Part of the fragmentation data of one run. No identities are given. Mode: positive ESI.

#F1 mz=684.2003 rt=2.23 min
mz,intensity
149.045,39
167.055,18
221.084,30
225.043,37
239.095,20
285.009,32
299.061,20
341.018,38
355.069,28
359.028,100

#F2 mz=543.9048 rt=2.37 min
mz,intensity
456.548,19
480.427,20
481.283,38
483.990,24
485.131,33
499.142,43
508.596,17
525.616,37
526.351,100
527.441,60

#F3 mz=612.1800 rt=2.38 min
mz,intensity
149.045,69
221.084,59
285.009,100
286.009,46
287.006,78
299.061,38
301.058,36
355.069,64
356.070,34
357.067,99

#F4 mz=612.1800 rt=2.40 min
mz,intensity
222.213,3
281.191,5
355.178,51
356.175,34
357.184,100
357.967,3
373.305,3
579.448,10
594.413,5
595.302,5

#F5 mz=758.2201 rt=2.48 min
mz,intensity
149.045,55
221.084,23
225.043,31
239.095,21
281.051,66
299.062,100
341.018,32
355.070,37
359.028,73
415.036,47

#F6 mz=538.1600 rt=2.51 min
mz,intensity
149.045,71
151.041,20
167.055,28
281.051,47
283.048,49
299.062,89
300.062,37
301.059,100
346.974,26
417.035,69

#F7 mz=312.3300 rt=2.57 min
mz,intensity
197.072,6
233.136,6
238.789,7
250.199,13
254.198,9
267.247,46
277.050,6
293.211,15
294.289,100
295.157,74

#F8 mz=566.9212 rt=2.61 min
mz,intensity
436.335,22
469.154,61
485.408,21
503.583,16
509.384,15
521.154,23
526.034,100
531.291,17
548.611,47
549.497,77

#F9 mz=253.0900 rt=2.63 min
mz,intensity
139.146,36
177.115,13
189.238,21
193.233,28
195.169,85
195.773,11
208.105,15
218.194,10
236.203,100
237.095,9

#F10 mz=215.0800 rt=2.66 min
mz,intensity
92.859,13
95.085,23
106.915,14
111.044,13
141.055,14
155.118,27
184.194,13
187.085,28
187.111,23
215.080,100

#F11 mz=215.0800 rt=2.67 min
mz,intensity
59.070,15
135.087,5
138.974,5
154.021,13
158.186,13
159.202,10
171.201,5
173.134,5
179.196,7
197.182,100

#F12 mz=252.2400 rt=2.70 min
mz,intensity
140.164,16
153.172,21
153.920,4
180.219,100
181.230,2
234.251,17
235.111,7

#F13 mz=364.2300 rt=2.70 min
mz,intensity
108.931,34
111.080,39
115.075,80
123.080,55
136.061,39
149.023,100
169.087,55
297.341,37
329.102,36
346.198,69

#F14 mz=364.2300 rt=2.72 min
mz,intensity
169.176,9
301.351,43
304.305,13
319.339,42
320.375,8
329.307,12
332.345,10
346.297,100
347.377,42
356.022,17

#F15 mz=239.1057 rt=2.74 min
mz,intensity
131.176,100
139.144,31
141.131,36
143.187,24
155.192,92
169.153,25
177.121,49
179.801,73
183.148,23
194.044,27

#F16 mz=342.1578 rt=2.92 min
mz,intensity
213.079,22
279.277,4
286.260,6
296.371,4
297.312,23
306.264,4
307.327,5
310.372,4
325.280,100
326.240,4

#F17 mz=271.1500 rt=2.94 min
mz,intensity
153.054,6
169.143,12
179.179,6
197.172,21
215.208,7
225.204,100
225.822,6
235.233,13
252.284,5
253.266,45

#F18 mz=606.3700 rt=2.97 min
mz,intensity
571.568,8
588.544,9
589.570,100
590.185,6
598.050,47
598.831,2

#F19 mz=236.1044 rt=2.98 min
mz,intensity
178.199,2
193.228,2
194.186,3
217.220,12
219.246,100

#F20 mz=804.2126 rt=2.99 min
mz,intensity
509.668,5
619.710,96
717.858,4
743.125,4
759.521,6
769.404,86
772.534,5
786.536,34
787.605,100
796.197,16

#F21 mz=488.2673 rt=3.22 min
mz,intensity
411.398,4
425.482,3
443.381,4
452.450,3
453.454,8
470.493,30
471.403,16
477.076,6
479.580,100
480.515,4

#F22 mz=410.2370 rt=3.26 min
mz,intensity
99.127,9
123.097,17
124.985,9
165.172,8
169.144,12
227.272,6
375.343,32
378.359,11
392.332,100
393.335,11

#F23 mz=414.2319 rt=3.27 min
mz,intensity
295.288,9
361.296,21
369.390,18
378.296,28
379.372,14
396.327,100
397.391,42
405.166,98
405.850,21
406.461,59

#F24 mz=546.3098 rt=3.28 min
mz,intensity
97.065,17
99.044,13
101.060,10
123.041,11
123.080,9
133.086,18
171.149,100
255.122,12
326.047,9
546.306,28

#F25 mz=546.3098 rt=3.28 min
mz,intensity
239.199,24
329.323,46
330.289,75
425.505,23
472.456,19
477.398,16
501.478,31
528.444,100
529.437,59
537.704,49

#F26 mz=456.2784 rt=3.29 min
mz,intensity
99.045,10
123.042,8
133.086,22
175.033,8
209.077,10
210.080,9
239.100,100
240.104,79
324.150,16
382.188,13

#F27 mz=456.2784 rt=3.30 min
mz,intensity
239.202,90
240.191,100
324.371,16
382.302,29
396.398,32
411.395,66
438.414,78
439.352,56
447.541,19
448.436,59

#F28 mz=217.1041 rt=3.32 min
mz,intensity
81.887,10
83.084,95
106.893,9
138.112,72
151.808,18
153.097,41
173.047,100
200.139,30
206.780,30
208.950,17

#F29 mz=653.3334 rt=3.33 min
mz,intensity
489.148,70
503.271,4
523.517,3
571.227,100
585.312,4
592.724,3
621.665,3
635.763,10
636.604,80
644.755,7

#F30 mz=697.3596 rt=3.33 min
mz,intensity
532.275,7
533.193,74
534.322,8
615.227,100
616.182,6
637.292,14
653.309,6
679.697,32
680.669,67
681.405,4

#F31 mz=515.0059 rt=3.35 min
mz,intensity
104.992,35
186.995,100
268.998,50

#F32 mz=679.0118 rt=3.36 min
mz,intensity
104.992,11
186.995,42
268.998,100

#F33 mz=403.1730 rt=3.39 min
mz,intensity
123.042,10
137.057,8
181.083,5
197.078,12
199.036,13
255.120,9
271.094,53
329.134,12
329.160,6
403.171,100

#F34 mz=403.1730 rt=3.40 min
mz,intensity
123.041,7
195.149,6
197.187,16
199.041,16
211.128,11
255.169,12
269.206,6
271.163,100
321.211,7
329.253,65

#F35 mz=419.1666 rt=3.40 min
mz,intensity
213.139,28
227.227,16
271.290,35
285.340,6
287.225,26
327.322,6
337.321,6
345.317,100
346.110,5
387.335,11

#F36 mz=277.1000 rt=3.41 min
mz,intensity
123.144,15
195.181,25
203.140,24
209.111,13
218.130,17
233.229,19
242.227,13
245.230,27
258.240,24
259.290,100

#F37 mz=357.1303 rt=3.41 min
mz,intensity
137.092,7
197.176,8
209.238,24
225.146,41
269.313,13
275.196,9
283.248,100
283.848,11
325.326,7
348.958,14

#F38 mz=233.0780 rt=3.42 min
mz,intensity
111.022,6
130.136,7
131.164,12
156.965,13
161.170,10
175.000,38
186.041,9
192.120,6
203.199,10
215.261,100

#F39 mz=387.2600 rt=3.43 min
mz,intensity
123.041,2
171.149,100
181.084,4
183.063,8
195.099,8
255.120,13
313.162,5

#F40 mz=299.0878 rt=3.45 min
mz,intensity
99.128,6
139.158,6
169.142,4
207.251,3
225.125,100
226.130,14
229.278,5
253.302,9
254.231,4
282.346,10

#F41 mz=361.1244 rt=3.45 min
mz,intensity
153.090,5
199.168,4
213.174,27
227.193,5
229.159,13
269.256,4
271.174,11
273.291,7
287.186,100
343.243,5

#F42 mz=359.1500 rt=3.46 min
mz,intensity
123.042,11
137.057,6
191.040,38
197.078,7
199.037,3
211.094,5
227.068,12
271.094,33
285.114,5
359.146,100

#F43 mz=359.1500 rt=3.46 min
mz,intensity
123.111,7
137.103,6
191.069,8
197.161,9
211.208,7
227.229,23
271.219,100
272.086,5
285.181,32
341.338,9

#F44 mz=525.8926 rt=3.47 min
mz,intensity
525.268,12
526.072,100

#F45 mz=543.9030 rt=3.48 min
mz,intensity
287.310,20
371.403,18
375.275,29
455.460,33
499.374,85
500.397,18
525.462,53
526.347,75
527.336,100
534.978,24

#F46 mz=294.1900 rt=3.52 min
mz,intensity
99.026,9
101.110,13
113.137,9
123.035,27
212.174,13
231.182,68
238.279,15
258.271,12
276.304,100
291.358,11

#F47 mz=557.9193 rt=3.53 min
mz,intensity
396.092,2
397.328,2
441.521,2
495.375,3
497.735,4
526.060,100
539.490,7
540.451,11
541.535,8
544.129,12

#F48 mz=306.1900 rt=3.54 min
mz,intensity
143.961,10
159.926,12
206.110,11
217.121,44
243.267,57
248.304,31
264.277,13
270.268,11
288.356,100
289.319,20

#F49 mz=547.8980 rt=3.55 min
mz,intensity
341.234,37
402.360,23
415.374,47
473.437,24
486.309,28
503.994,71
525.665,27
529.387,47
530.374,100
531.245,86

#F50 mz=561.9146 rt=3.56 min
mz,intensity
399.357,11
464.183,14
481.519,6
499.490,6
518.279,14
530.095,100
543.681,40
544.600,49
545.506,23
553.943,5

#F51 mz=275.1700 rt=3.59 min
mz,intensity
59.091,83
173.939,8
179.151,7
198.219,7
215.270,12
240.238,12
243.227,10
247.219,14
257.260,100
258.249,95

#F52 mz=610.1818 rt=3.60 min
mz,intensity
149.045,16
221.084,24
239.095,16
281.051,11
285.009,30
299.061,23
355.070,100
400.984,10
415.036,9
418.995,8

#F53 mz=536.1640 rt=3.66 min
mz,intensity
149.045,59
167.055,21
221.084,10
223.063,7
225.043,7
281.051,53
299.062,100
344.976,35
359.029,14
415.036,18

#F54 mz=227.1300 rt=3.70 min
mz,intensity
109.089,3
151.179,7
153.137,3
162.914,4
169.166,100
170.169,4
195.206,6
209.247,64
210.228,7

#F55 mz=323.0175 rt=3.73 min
mz,intensity
127.088,9
139.111,5
153.086,8
223.890,5
239.177,7
249.274,8
255.037,9
266.797,5
305.347,100
306.376,22

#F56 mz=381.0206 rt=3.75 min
mz,intensity
140.143,18
156.948,8
162.174,8
164.929,10
180.138,19
278.113,8
282.881,26
300.894,9
336.158,8
381.020,100

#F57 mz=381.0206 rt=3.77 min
mz,intensity
283.109,5
283.722,9
291.116,10
301.274,8
324.266,8
337.412,10
349.367,6
353.385,10
363.366,100
364.240,36

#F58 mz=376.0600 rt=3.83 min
mz,intensity
279.300,3
301.879,4
318.280,6
319.336,5
332.356,3
341.264,37
344.388,10
346.251,3
358.345,34
359.188,100

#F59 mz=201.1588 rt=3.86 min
mz,intensity
74.087,55
102.125,10
111.132,8
138.163,61
153.118,13
156.145,53
168.155,20
171.156,100
183.177,53
184.196,9

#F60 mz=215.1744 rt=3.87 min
mz,intensity
99.109,68
116.137,23
123.114,35
138.064,64
140.162,34
155.180,36
156.189,78
182.216,29
185.197,100
197.210,85

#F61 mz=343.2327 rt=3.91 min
mz,intensity
143.129,100
143.828,8
183.210,5
211.240,15
225.226,5
269.265,10
283.294,7
285.270,6
325.315,22
326.350,5

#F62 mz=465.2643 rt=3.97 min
mz,intensity
223.185,3
251.222,4
265.275,4
271.318,5
433.385,4
447.453,9
448.304,11
456.895,100
458.111,2
459.166,3

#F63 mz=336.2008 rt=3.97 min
mz,intensity
115.130,38
123.117,45
169.124,19
173.141,9
215.256,11
251.220,10
261.291,15
301.171,53
318.336,53
319.303,100

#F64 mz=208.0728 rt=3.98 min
mz,intensity
126.094,100
126.878,3
132.111,28
152.175,3
162.113,5
176.196,2

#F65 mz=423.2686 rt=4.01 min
mz,intensity
93.042,3
117.857,3
133.085,6
140.143,6
146.911,3
151.073,7
223.105,100
341.159,3
386.411,4
406.655,3

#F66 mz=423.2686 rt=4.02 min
mz,intensity
223.133,100
224.000,10
342.370,14
363.376,18
365.334,9
391.353,26
393.372,12
405.362,50
406.438,13
414.841,88

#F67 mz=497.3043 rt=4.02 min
mz,intensity
151.073,20
163.073,14
165.088,28
186.057,2
195.099,100
227.125,5
239.125,10
241.140,4
271.151,10

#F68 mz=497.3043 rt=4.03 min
mz,intensity
195.132,17
239.205,9
271.184,31
281.188,13
315.278,12
421.386,9
433.388,5
439.375,9
465.361,100
479.510,16

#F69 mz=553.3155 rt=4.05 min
mz,intensity
183.944,7
288.268,8
433.367,4
459.491,4
477.472,7
495.575,14
535.548,23
536.575,9
545.099,100
547.390,4

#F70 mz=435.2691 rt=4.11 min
mz,intensity
211.268,22
229.227,21
255.267,33
287.329,29
343.403,24
361.405,68
403.437,30
417.354,100
418.357,31
426.814,24

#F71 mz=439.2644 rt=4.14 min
mz,intensity
140.144,23
151.072,51
163.072,19
183.099,30
195.099,100
223.105,16
227.123,33
343.147,20
381.185,15
383.142,18

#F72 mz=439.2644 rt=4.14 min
mz,intensity
239.229,19
307.348,17
363.349,27
375.341,99
379.333,26
381.337,25
407.339,56
409.381,100
421.443,54
422.382,18

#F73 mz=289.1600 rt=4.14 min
mz,intensity
98.096,27
125.898,11
138.128,20
153.018,10
187.152,8
275.306,9
289.161,100

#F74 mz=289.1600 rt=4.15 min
mz,intensity
102.065,6
123.113,9
169.821,11
215.208,16
242.817,17
244.184,52
245.784,5
257.228,8
272.263,100
273.340,6

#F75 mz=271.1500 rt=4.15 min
mz,intensity
113.060,6
140.143,6
156.138,51
163.072,100
180.175,7
181.178,10
195.098,78
197.078,6
254.230,7
271.149,28

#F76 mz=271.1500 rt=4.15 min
mz,intensity
74.098,19
113.062,14
156.161,68
171.115,12
195.145,100
195.810,11
197.182,10
239.244,8
253.292,29
254.271,20

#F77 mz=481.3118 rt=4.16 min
mz,intensity
157.080,39
239.186,30
265.204,31
369.254,92
387.344,74
405.270,98
423.422,46
463.399,100
464.346,21
472.928,97

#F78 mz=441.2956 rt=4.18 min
mz,intensity
98.096,40
126.148,37
187.143,100
195.133,41
209.077,46
293.131,43
309.131,64
309.166,96
367.204,51
424.109,36

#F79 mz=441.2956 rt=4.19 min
mz,intensity
187.147,100
211.137,4
293.215,4
295.304,5
309.274,14
367.291,12
381.377,12
383.409,8
409.331,6
423.358,14

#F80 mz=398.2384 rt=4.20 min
mz,intensity
140.174,5
140.965,4
295.328,20
329.351,27
340.346,6
353.344,16
354.402,5
363.341,100
380.336,67
390.375,6

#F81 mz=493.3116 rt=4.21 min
mz,intensity
187.194,100
239.153,83
271.208,13
417.329,11
419.302,14
459.490,8
461.319,54
464.412,22
475.290,35
476.324,12

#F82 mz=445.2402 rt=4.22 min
mz,intensity
181.191,33
195.175,62
237.259,14
239.278,13
253.286,70
311.296,29
313.306,47
371.392,100
427.413,11
429.263,27

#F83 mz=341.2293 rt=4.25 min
mz,intensity
195.213,42
209.236,6
241.295,2
267.316,4
271.218,100
271.866,14
277.296,10
309.373,6
323.392,3

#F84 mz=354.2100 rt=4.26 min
mz,intensity
133.120,17
221.169,42
279.283,16
291.318,44
296.313,14
309.348,56
310.254,16
319.320,30
336.338,100
337.360,24

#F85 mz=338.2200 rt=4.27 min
mz,intensity
97.097,13
115.083,35
123.110,30
141.116,27
203.216,12
254.238,10
281.304,13
306.299,10
320.379,100
321.398,75

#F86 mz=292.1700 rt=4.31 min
mz,intensity
97.066,6
101.060,9
109.065,7
115.074,6
123.081,6
127.075,11
131.070,100
169.086,18
177.090,5
257.140,5

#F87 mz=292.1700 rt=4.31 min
mz,intensity
115.081,5
155.166,3
159.100,4
187.225,6
189.204,3
191.176,3
227.288,3
247.269,49
257.316,16
275.278,100

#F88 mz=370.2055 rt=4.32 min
mz,intensity
89.093,4
133.081,8
177.153,17
221.137,7
265.233,25
353.332,100

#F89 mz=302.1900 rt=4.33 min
mz,intensity
95.123,9
99.037,12
179.189,9
227.184,7
228.225,8
239.148,100
257.239,16
267.206,9
284.312,21
285.200,58

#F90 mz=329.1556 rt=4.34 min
mz,intensity
123.041,10
137.057,19
181.083,10
183.063,19
195.099,6
197.078,13
197.114,3
239.089,3
255.120,44
329.157,100

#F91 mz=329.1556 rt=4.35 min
mz,intensity
123.118,8
137.086,29
165.194,5
181.147,21
183.133,37
195.183,19
197.177,25
211.150,4
255.224,100
269.300,5

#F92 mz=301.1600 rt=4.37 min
mz,intensity
115.077,32
138.127,34
140.143,38
141.016,22
146.079,22
151.072,26
156.139,36
183.148,25
283.201,30
301.157,100

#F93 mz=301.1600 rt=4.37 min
mz,intensity
113.927,13
123.002,8
146.097,8
213.247,10
237.226,10
255.312,9
256.280,24
273.074,10
283.279,100
284.243,34

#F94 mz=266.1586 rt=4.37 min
mz,intensity
96.066,29
106.991,29
125.918,24
149.059,30
190.107,49
208.096,53
220.143,49
248.161,35
248.187,44
249.197,100

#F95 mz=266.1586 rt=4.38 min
mz,intensity
126.168,3
167.213,4
190.108,10
208.118,9
216.260,2
220.254,5
225.148,3
230.243,8
248.224,100
249.253,12

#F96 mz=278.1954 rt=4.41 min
mz,intensity
122.034,48
123.080,87
153.046,54
178.794,62
261.196,100

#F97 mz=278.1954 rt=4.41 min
mz,intensity
115.127,3
181.208,23
200.033,3
215.162,100
218.055,3
233.193,2
242.280,4
243.282,3
260.295,20
261.286,7

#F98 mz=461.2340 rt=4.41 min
mz,intensity
123.042,23
137.057,23
181.083,35
195.099,47
255.120,100
269.136,39
313.162,15
329.158,28
387.204,24
461.235,87

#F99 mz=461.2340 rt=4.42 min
mz,intensity
137.152,13
181.177,13
195.161,36
209.206,12
237.231,13
255.243,100
269.225,45
329.353,56
387.375,89
401.428,28

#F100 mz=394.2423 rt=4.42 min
mz,intensity
97.092,17
113.103,14
155.089,15
307.319,14
313.341,21
349.337,14
359.404,24
362.415,16
376.387,75
377.295,100

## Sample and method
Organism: Homo sapiens
MS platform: LTQ Orbitrap Velos
Method: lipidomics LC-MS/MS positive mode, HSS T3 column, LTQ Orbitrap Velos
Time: 12 h
Material: primary human airway epithelial cells
Treatment: mock infection
Dataset: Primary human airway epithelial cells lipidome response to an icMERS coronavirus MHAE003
